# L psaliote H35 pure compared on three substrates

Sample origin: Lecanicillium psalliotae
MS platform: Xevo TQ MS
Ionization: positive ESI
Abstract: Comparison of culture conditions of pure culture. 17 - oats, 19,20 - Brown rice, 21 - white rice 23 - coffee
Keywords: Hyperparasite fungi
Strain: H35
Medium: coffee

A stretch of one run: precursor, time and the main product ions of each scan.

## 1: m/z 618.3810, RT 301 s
505.2638:999
506.2640:341
434.2265:86
459.2600:81
434.1842:64
487.2543:58
602.2777:48
600.3003:47
561.2355:44
316.1103:43
600.2281:41
572.2581:40
601.2515:39
435.2309:38

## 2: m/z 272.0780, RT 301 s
166.1239:999
257.1058:164
241.1333:159
167.1167:152
230.0807:145
246.1163:124
254.0850:119
245.1153:116
213.1450:105
256.0963:103
258.0707:101
177.1368:97
253.0323:88
242.0947:87

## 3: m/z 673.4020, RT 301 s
306.1369:999
657.2069:583
560.2009:568
654.2086:543
658.3266:513
643.2187:513
656.2402:471
657.2704:468
644.2477:419
269.0733:418
377.1053:372
629.2991:354
509.1672:349
225.0961:346

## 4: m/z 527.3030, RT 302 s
527.2989:999
409.1084:718
485.1767:639
487.1808:573
510.1968:484
365.1428:467
483.1788:427
483.2252:419
337.1139:395
484.1787:385
356.2225:382
508.1917:369
511.2295:363
510.2309:350

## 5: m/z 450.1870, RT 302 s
308.1644:999
309.1662:280
432.1826:157
434.1906:139
405.1810:135
344.1237:119
432.1441:117
422.1799:117
408.1913:104
431.1561:100
433.2095:100
434.1515:98
433.1539:97
172.1127:97

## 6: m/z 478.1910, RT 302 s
450.2022:999
478.1950:805
451.2087:266
308.1665:162
207.1523:157
460.2103:153
461.1987:147
342.1499:139
365.2012:133
462.1575:124
245.1304:122
462.2088:106
460.1790:100
451.1857:98

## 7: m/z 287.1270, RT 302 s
273.1587:999
216.1026:455
241.1309:380
258.2009:231
244.1786:209
177.1385:189
178.0887:183
258.1431:178
256.0827:176
260.0911:164
271.0842:140
262.0879:132
271.1472:131
268.1312:129

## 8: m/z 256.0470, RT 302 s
228.1011:999
228.0662:766
215.0912:647
241.1049:609
230.0823:531
242.1011:459
241.0790:439
240.1002:397
227.0721:391
214.0765:375
229.0912:369
212.1064:356
229.0667:356
240.0735:336

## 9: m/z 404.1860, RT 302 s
404.1816:999
377.2116:443
357.1679:421
363.2271:389
364.1582:353
388.1454:342
386.1507:331
362.1479:329
389.1561:326
387.1490:321
386.1275:316
363.1305:289
377.1849:285
389.0968:270

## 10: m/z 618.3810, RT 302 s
505.2664:999
506.2643:478
600.2602:117
575.1939:103
599.2295:103
601.2043:93
307.1058:91
601.3028:87
588.2204:83
308.1127:78
569.1473:78
545.2009:78
241.0932:78
602.2676:77

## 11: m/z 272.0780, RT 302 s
166.1244:999
241.1284:514
254.0804:276
243.1011:257
257.1245:248
228.1432:238
253.0887:227
244.0892:225
229.0740:212
229.0997:206
231.0973:203
227.1183:202
241.1454:201
228.1039:191

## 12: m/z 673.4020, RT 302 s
673.4109:999
654.2762:407
655.2600:374
657.2697:369
513.1946:315
641.2870:309
655.2095:308
655.3153:293
522.1617:276
539.2174:273
164.1101:266
654.1842:260
391.1208:258
427.4096:258

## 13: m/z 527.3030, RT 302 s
512.1746:999
509.2092:673
510.2531:640
302.1652:623
485.1895:616
512.2369:607
511.1811:604
513.1944:589
487.1781:561
512.2095:551
430.1444:534
323.1219:472
354.1454:450
498.2122:446

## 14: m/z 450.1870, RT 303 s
308.1644:999
434.1490:297
432.1390:275
432.1759:252
309.1683:251
418.1380:209
406.1900:183
412.1161:163
342.1406:156
342.1233:155
433.1828:155
218.1151:151
393.1353:149
265.1436:146

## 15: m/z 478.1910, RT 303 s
450.2031:999
478.1865:476
451.2063:212
308.1689:117
461.2095:82
460.1560:72
462.1524:65
460.1903:63
459.1896:62
460.1270:62
463.1829:59
464.1791:54
327.1414:50
365.2057:47

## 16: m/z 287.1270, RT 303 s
216.1032:999
270.1085:984
273.1614:912
269.0825:726
244.1828:634
269.1337:614
245.1816:562
272.1487:548
177.1399:527
234.0782:526
258.1413:526
271.1416:507
244.1284:462
260.1763:458

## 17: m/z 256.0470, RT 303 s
228.1096:999
240.0639:970
227.1010:698
240.1027:640
228.0922:557
215.0857:494
241.1022:469
214.0862:469
171.0781:462
219.0595:425
241.0606:418
229.0959:395
214.1233:391
230.0886:364

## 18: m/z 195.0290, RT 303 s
138.0660:999
178.0846:111
139.0664:107
165.0727:76
167.0838:73
169.0743:53
110.0723:49
168.0629:36
182.0850:33
180.0650:32
130.0592:32
181.0915:31
113.9637:30
155.0710:28

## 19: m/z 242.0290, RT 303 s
139.0862:999
214.0867:867
186.0914:510
213.0804:325
199.0618:295
215.0898:281
224.0711:245
242.0304:241
200.0617:210
226.0839:209
105.0699:159
173.1062:146
185.0869:144
184.0746:130

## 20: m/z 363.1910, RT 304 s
346.1044:999
348.1231:977
306.1118:715
321.1186:675
320.1288:667
293.1195:577
347.1692:541
339.1155:539
348.1662:535
295.1096:531
334.1400:530
347.0900:524
345.1526:523
347.1420:522

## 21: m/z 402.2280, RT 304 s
383.2430:999
247.0882:824
373.2553:795
246.1502:769
293.1455:762
386.1746:559
386.1435:485
383.2221:461
360.1921:384
384.1426:365
361.1156:359
374.1845:356
383.1212:352
356.1804:344

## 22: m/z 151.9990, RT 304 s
127.0535:999
145.0642:655
115.0544:416

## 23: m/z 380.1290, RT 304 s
353.1841:999
326.2108:775
362.1128:528
364.1530:346
308.1640:297
338.1405:219
334.1436:204
335.1309:185
362.1537:181
335.1734:178
361.1304:171
354.1884:170
240.1989:169
247.1142:162

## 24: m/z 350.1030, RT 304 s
308.1625:999
332.1262:951
334.1395:740
291.1071:638
333.1163:624
308.0004:594
335.1365:594
324.1313:576
309.1088:573
308.1277:572
335.0997:571
307.1276:541
305.1245:537
268.0913:517

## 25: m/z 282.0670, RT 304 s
242.1150:999
255.1073:921
204.0648:908
265.0909:825
267.0865:803
240.1019:724
268.0965:633
175.1216:583
264.1313:566
237.0936:558
256.0907:521
265.1284:511
253.1481:499
254.1191:484

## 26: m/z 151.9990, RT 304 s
127.0538:999
113.0405:614
150.0428:361

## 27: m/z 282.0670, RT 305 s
239.0963:999
204.0641:908
266.1216:853
254.1182:752
240.0975:699
265.1016:643
268.0972:609
267.0683:572
241.0903:557
255.1458:509
267.1063:501
240.0710:474
205.0652:467
238.0823:463

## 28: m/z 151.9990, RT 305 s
152.0626:999
151.0429:24
151.0582:11
152.1158:9
152.1389:8
151.0833:6
152.0218:6

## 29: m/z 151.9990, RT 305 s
123.0997:999
114.0429:812

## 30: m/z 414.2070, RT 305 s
368.2222:999
369.2244:254
373.1340:122
374.1360:56
400.1639:56
386.1790:48
367.2452:48
373.1155:46
370.2302:45
373.2007:44
399.1745:44
398.1085:43
397.1487:42
372.1440:37

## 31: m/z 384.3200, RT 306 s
366.3351:999
98.0974:294
357.1859:265
368.1313:212
367.3445:192
368.1499:181
339.1742:165
128.1064:162
324.1173:146
327.1332:145
366.1274:139
344.1627:137
257.0589:135
226.0865:131

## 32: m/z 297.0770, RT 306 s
297.0766:999
280.0964:288
254.0826:281
257.0987:268
269.0970:208
254.1118:205
269.1254:202
281.1234:200
282.1048:196
279.1274:195
280.1303:187
269.1634:183
255.1057:174
282.0822:174

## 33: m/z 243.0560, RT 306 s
203.0866:999
216.1000:958
214.0911:890
204.0664:858
215.1132:778
215.0757:766
202.0855:730
227.0897:614
226.0570:545
229.1065:545
201.1000:522
226.0441:503
228.0899:455
228.0744:441

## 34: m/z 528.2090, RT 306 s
528.2014:999
513.1984:196
428.2164:179
511.2207:167
510.1944:153
511.1658:134
512.1555:134
232.0953:117
512.2337:116
150.0651:116
429.2164:112
510.1359:107
502.2158:106
494.2827:105

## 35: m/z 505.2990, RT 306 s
505.3009:999
325.1537:219
150.0937:152
489.2112:125
488.2756:121
486.1807:110
477.2382:105
297.1564:104
178.0884:97
473.2270:93
173.0877:84
487.1753:83
488.1989:83
392.2127:80

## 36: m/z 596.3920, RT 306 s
596.3925:999
580.2250:733
394.2330:578
579.3361:491
580.3220:441
568.2301:433
251.1183:428
581.2732:426
515.1840:416
578.1575:396
578.2317:392
503.1803:383
485.2599:378
512.2040:377

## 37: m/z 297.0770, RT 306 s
253.1944:999
242.1175:712
256.0971:516
269.1197:492
280.0995:481
268.0984:399
282.1100:397
254.0878:297
173.0890:292
225.1620:273
257.0831:255
279.1756:241
278.1205:241
279.1104:222

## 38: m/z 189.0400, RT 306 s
151.0555:999
160.0815:139
150.0442:102
169.0657:74
152.0487:67
174.1197:61
174.0656:53
150.0553:53
150.0925:53
152.0622:51
120.0820:49
178.0783:49
133.0773:46
105.0729:45

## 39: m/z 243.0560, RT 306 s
202.0860:999
200.0750:627
229.1083:575
214.1218:571
228.0599:542
215.1138:533
215.0734:526
226.0901:483
224.0887:467
214.0907:449
216.1043:405
203.0999:399
200.1051:398
139.0892:370

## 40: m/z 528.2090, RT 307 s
528.2073:999
512.2270:142
511.2137:109
510.1848:107
428.2093:100
511.1765:94
488.1535:88
483.1789:85
509.2278:74
228.1089:70
509.2016:69
512.1769:68
513.1978:64
385.2137:64

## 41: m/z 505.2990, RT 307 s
505.3018:999
150.0910:335
487.1819:221
325.1603:192
486.1971:166
343.1269:144
489.2184:130
385.1328:125
199.0788:123
297.1620:121
490.1938:121
463.1631:120
321.1578:114
178.0875:113

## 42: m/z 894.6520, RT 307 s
747.4615:999
748.4675:209
749.4672:113

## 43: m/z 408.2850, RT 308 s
294.1509:999
390.1689:358
293.1436:352
393.1568:283
392.1552:271
389.1673:235
378.1637:224
392.1893:210
371.1902:204
391.1829:201
110.0617:185
390.1325:183
366.1818:174
348.1277:160

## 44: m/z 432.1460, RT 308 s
405.2379:999
432.1441:638
246.1494:507
295.1447:231
416.1504:166
406.2421:160
390.1334:137
415.1735:135
414.1418:117
391.1400:113
390.1701:111
413.1391:109
137.0616:99
393.1427:97

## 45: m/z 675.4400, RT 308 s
475.2470:999
660.2296:652
659.2712:505
476.2534:321
657.3742:267
657.2574:259
630.2305:259
658.2286:253
529.2053:237
625.3449:232
553.1321:230
647.2690:229
333.0732:229
645.3492:225

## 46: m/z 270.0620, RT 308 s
254.0828:999
257.1324:850
242.0821:749
241.0905:738
242.1161:726
228.1032:659
226.0843:655
254.1126:627
252.1020:570
243.0972:531
230.0850:487
227.0755:441
243.1110:416
253.0890:414

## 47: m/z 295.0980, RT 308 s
235.1159:999
253.1222:883
251.1773:752
237.1265:663
254.1154:612
280.0967:590
279.1048:541
281.1548:524
253.0864:507
255.1403:389
279.1280:382
239.1083:377
269.1088:371
239.1416:367

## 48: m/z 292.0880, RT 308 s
264.1043:999
250.0961:826
265.0860:672
274.0933:553
265.1146:518
263.0933:515
265.1329:487
275.1323:469
266.0859:464
267.1012:436
249.1023:401
276.0934:372
157.0760:370
238.0951:367

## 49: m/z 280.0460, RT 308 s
201.0454:999
238.0861:536
239.1048:327
252.1013:291
254.0796:244
264.1024:233
202.0516:210
225.0894:210
265.0759:196
240.0995:185
253.0935:185
262.0833:179
252.1283:176
237.1275:171

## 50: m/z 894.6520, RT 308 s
747.4694:999
876.3492:817
879.3221:566
523.5415:520
411.2046:508
549.2853:504
682.2457:494
311.0785:487
781.3019:362
163.0869:330
627.2376:330
747.4315:326
664.2538:305
698.3469:305

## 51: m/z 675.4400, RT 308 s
596.2037:999
632.3482:897
657.2716:890
631.2394:749
656.2975:719
313.1792:608
658.2650:608
660.2556:597
475.2544:546
537.1580:546
657.3423:542
659.2986:540
597.1836:525
675.4475:521

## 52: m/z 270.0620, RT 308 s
254.0802:999
243.0993:919
255.0930:678
230.0796:433
228.1020:430
254.1039:423
228.0703:394
224.1078:380
229.1240:376
242.1215:369
254.1247:368
202.0895:364
252.0655:347
227.0726:343

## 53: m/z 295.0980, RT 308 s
295.0945:999
253.1233:238
237.1258:111
266.1151:106
266.0805:104
235.1115:101
267.1188:100
277.0981:94
281.1459:83
253.0841:82
251.1765:77
278.1180:75
255.0690:74
280.1363:73

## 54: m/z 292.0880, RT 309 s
249.1124:999
276.1064:904
266.1242:598
266.0773:573
265.0979:562
250.1031:561
248.1048:511
278.0970:504
252.1014:492
263.1064:485
251.0942:406
249.0847:398
277.0823:393
264.1014:377

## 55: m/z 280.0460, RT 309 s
201.0464:999
252.1570:284
265.0979:195
254.0819:193
266.1129:166
264.1002:165
237.1179:142
238.1187:140
251.0978:139
252.1202:131
236.0949:128
254.1301:123
251.1491:122
240.0807:117

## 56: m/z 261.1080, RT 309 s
219.1112:999
218.1044:607
261.1091:465
205.0965:172
220.1152:140
242.1120:98
204.0644:89
191.1152:61
246.1124:57
232.0708:56
232.1259:55
244.1049:55
177.1114:55
234.1060:54

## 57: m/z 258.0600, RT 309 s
219.1117:999
218.1056:568
229.0725:454
230.0783:282
229.1348:279
240.1020:229
242.0848:121
242.1110:115
205.0949:110
220.1188:99
228.0920:93
214.1051:91
241.0956:91
216.0601:80

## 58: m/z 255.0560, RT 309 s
229.0749:999
229.1341:594
187.0883:478
240.1056:442
228.1030:334
255.0575:326
238.0853:321
226.0863:288
228.0730:281
227.1126:271
229.0586:257
214.0893:251
230.0874:235
155.0838:226

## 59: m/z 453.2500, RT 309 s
137.0601:999
394.1690:607
435.2573:585
437.2118:571
437.2388:524
413.1423:476
313.1232:433
436.1718:415
257.0387:411
435.2325:392
375.1444:377
437.1536:370
435.1429:341
436.1894:311

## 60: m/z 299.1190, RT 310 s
270.1101:999
281.0972:922
282.0829:861
280.1021:817
257.1730:762
283.1432:662
202.0930:654
281.1227:630
283.0748:588
225.1250:576
284.1273:556
282.1158:548
284.0910:497
256.1278:492

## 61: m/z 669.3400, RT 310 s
346.2120:999
537.2180:842
652.2903:806
636.3046:792
651.2157:624
570.0878:570
549.2633:514
654.3207:496
651.3325:487
638.2828:469
652.2434:461
637.2734:460
349.1372:458
640.1943:445

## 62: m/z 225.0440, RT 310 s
225.0445:999
198.0883:948
182.0940:685
180.0803:650
183.0725:644
210.0532:600
183.0921:586
210.0916:549
211.0818:522
169.0750:511
196.1176:402
185.0916:401
170.1091:381
196.0748:374

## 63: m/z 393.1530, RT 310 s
367.2003:999
173.0959:685
96.0445:545
374.1266:332
368.2085:327
376.1602:322
376.1425:299
376.1148:296
347.1208:286
322.1744:269
349.1408:240
377.1800:234
378.1815:234
374.1469:226

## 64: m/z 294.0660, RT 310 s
269.1626:999
278.0813:676
266.1154:667
254.1150:541
279.1133:411
266.1574:410
237.1307:392
265.1238:382
236.1079:376
255.1241:376
268.0974:371
265.1015:357
239.1040:353
252.1039:344

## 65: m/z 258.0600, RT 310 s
241.0945:999
215.0802:920
217.0931:659
229.1386:605
240.0707:551
190.0795:537
189.0563:515
230.1197:514
216.1051:492
242.0893:485
242.1230:465
203.0915:452
214.0845:439
240.0969:425

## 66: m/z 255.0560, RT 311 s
187.0849:999
214.0756:632
241.0879:624
227.1055:589
214.0891:576
228.1042:569
215.1181:457
239.0876:416
199.0876:366
198.0842:334
213.0995:332
213.0760:329
212.0694:320
240.1069:299

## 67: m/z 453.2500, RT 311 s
325.1524:999
343.1665:941
437.1577:937
436.2453:930
407.2147:761
413.1313:690
436.1676:679
435.1298:630
434.1716:587
428.1779:571
426.2011:564
394.1758:563
438.1748:563
435.1956:540

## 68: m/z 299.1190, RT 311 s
256.0999:999
280.0932:515
192.1415:389
270.1678:298
282.1117:295
270.1086:287
254.1148:273
243.0893:269
255.1133:267
253.1975:256
254.2005:252
284.1212:238
258.1316:223
242.0965:219

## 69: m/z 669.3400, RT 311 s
337.1431:999
627.2230:909
654.2211:869
652.2690:786
651.2646:759
508.2283:685
622.2843:666
533.1280:655
640.2743:648
651.1603:639
650.2924:614
653.3040:610
178.0870:605
652.3182:594

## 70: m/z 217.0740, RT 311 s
159.0911:999
175.1225:907
202.1089:760
135.0905:722
149.1077:546
201.0463:518
190.0843:479
198.0933:419
174.1157:400
191.0828:329
192.0807:314
147.0938:305
204.0843:293
188.1110:279

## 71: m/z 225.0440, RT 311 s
198.0894:999
196.0758:998
196.0896:755
200.1085:623
188.0613:614
196.1150:602
210.0979:589
209.0681:481
210.0672:476
197.0615:469
208.0745:464
188.1452:456
197.0841:450
200.0899:391

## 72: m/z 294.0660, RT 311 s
269.1646:999
252.1003:707
279.0964:691
265.1292:685
251.1830:672
254.1169:566
265.0981:565
276.0999:558
278.0938:543
267.1035:487
221.1318:477
268.1380:477
278.1225:449
266.1058:414

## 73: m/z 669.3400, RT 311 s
653.2435:999
651.2764:975
457.1998:594
313.1925:545
386.1404:528
587.1896:518
652.2654:478
484.1909:441
588.1788:440
624.4063:420
654.2957:400
628.3776:382
667.5013:379
323.1086:359

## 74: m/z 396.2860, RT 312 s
356.2215:999
327.2146:710
96.0440:272
357.2229:180
326.2118:141
380.1425:100
339.1447:97
328.2090:87
340.1501:77
367.2281:75
313.0959:74
357.2415:70
328.2272:70
358.2311:66

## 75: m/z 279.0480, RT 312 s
201.0455:999
237.1933:120
235.0964:119
250.1178:105
265.0806:100
250.0931:98
263.1235:84
261.0883:83
265.1099:81
252.1058:79
264.0901:76
236.1018:73
237.0874:71
251.0727:70

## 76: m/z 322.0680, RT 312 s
279.1032:999
306.1137:883
282.1088:788
280.1324:735
280.1078:706
267.1083:698
277.1299:670
306.0733:633
278.1118:628
295.0881:604
265.0730:597
307.0912:590
266.1127:561
294.1003:559

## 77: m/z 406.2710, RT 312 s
126.0553:999
388.1452:620
388.2836:469
390.1657:375
390.1372:312
392.1554:305
364.1590:288
378.1785:256
363.1620:255
391.1180:251
362.1741:249
390.2067:245
388.1899:242
360.1272:241

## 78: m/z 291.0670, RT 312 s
291.0700:999
252.1003:896
250.1521:821
263.1050:753
264.0970:744
247.0905:729
276.1021:662
275.0902:629
251.1131:613
170.0956:608
248.1317:593
265.1281:588
278.0990:529
248.0713:528

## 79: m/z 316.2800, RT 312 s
300.1222:999
299.1376:925
290.1225:898
192.0986:792
273.1060:750
302.1078:716
263.2129:675
288.0795:622
275.1463:613
298.1456:589
242.1030:544
291.1393:541
173.0911:520
213.0991:520

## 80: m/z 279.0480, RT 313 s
201.0468:999
252.1096:151
237.1322:140
264.0984:132
265.0926:131
222.0936:130
250.0853:126
266.1124:117
225.1252:106
202.0479:98
263.1242:92
235.1010:90
223.1022:89
234.0955:87

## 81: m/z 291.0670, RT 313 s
291.0666:999
248.1092:967
249.0961:676
276.1049:624
275.1126:618
264.1049:494
247.0910:471
221.0901:438
224.0704:409
265.0888:401
251.0693:397
246.1362:395
220.1143:379
262.1176:367

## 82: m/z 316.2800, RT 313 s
289.1357:999
291.1211:988
277.1106:974
300.1214:942
200.1016:914
292.0926:902
276.0933:862
302.1213:854
261.1126:821
297.1133:743
300.0985:735
236.0951:717
290.0887:701
255.1454:697

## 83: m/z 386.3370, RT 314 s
368.3515:999
372.1236:389
370.1131:360
356.1118:337
237.1600:330
128.1075:281
341.2195:267
372.1740:262
371.1219:254
313.2203:254
358.1501:240
348.1153:226
340.1784:222
369.1181:219

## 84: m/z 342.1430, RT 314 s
200.1436:999
297.1876:112
201.1438:112
324.1596:94
297.2023:91
324.1253:88
323.1796:85
295.1856:84
193.1323:80
299.2795:68
282.1485:67
323.1311:63
315.1172:61
324.0896:59

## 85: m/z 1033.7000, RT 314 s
875.2873:999
546.2985:634
590.3617:611
613.3814:599
607.2419:588
502.3577:582
898.2807:508
276.1390:487
561.2581:451
375.1312:436
508.2607:434
553.1422:394
1018.4991:394
591.2224:388

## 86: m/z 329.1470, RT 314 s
181.1328:999
285.1976:421
283.1816:133
286.1988:124
311.1754:90
287.1152:83
138.1279:83
303.1394:62
191.1233:60
262.0867:60
310.1270:58
152.0938:58
296.0850:56
180.1191:56

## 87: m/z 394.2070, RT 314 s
356.2249:999
380.2199:832
367.2024:558
338.2122:523
173.0967:485
376.1468:264
378.1578:261
375.1660:236
380.1478:228
349.1534:223
266.1158:204
354.1345:202
364.1546:199
363.1327:198

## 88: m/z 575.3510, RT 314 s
558.2759:999
352.1674:872
519.1967:785
560.1642:734
437.1916:659
556.1473:637
529.2354:630
531.2199:603
559.2578:587
557.1868:580
549.1830:574
543.1857:572

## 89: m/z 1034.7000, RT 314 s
311.1223:999
222.0619:933
279.1718:933
589.2811:837
686.2507:818
1018.4642:761
601.1353:732
664.1983:675
375.0961:656
1005.4247:654
644.2878:647
280.0597:628
366.1794:609
680.2441:590

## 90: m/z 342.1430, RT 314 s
342.1379:999
200.1412:118
326.1229:115
325.1224:100
300.1602:99
324.1194:93
323.1425:86
324.1580:82
282.1119:79
310.1216:76
300.1307:69
314.1717:65
301.1318:64
317.1368:62

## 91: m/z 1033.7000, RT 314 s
455.1753:999
591.2535:722
235.1790:645
406.0495:593
922.3972:535
789.4378:522
930.2544:464
307.1434:458
609.2902:458
581.3768:454
514.2273:426
531.1779:409
737.2310:406
574.3802:400
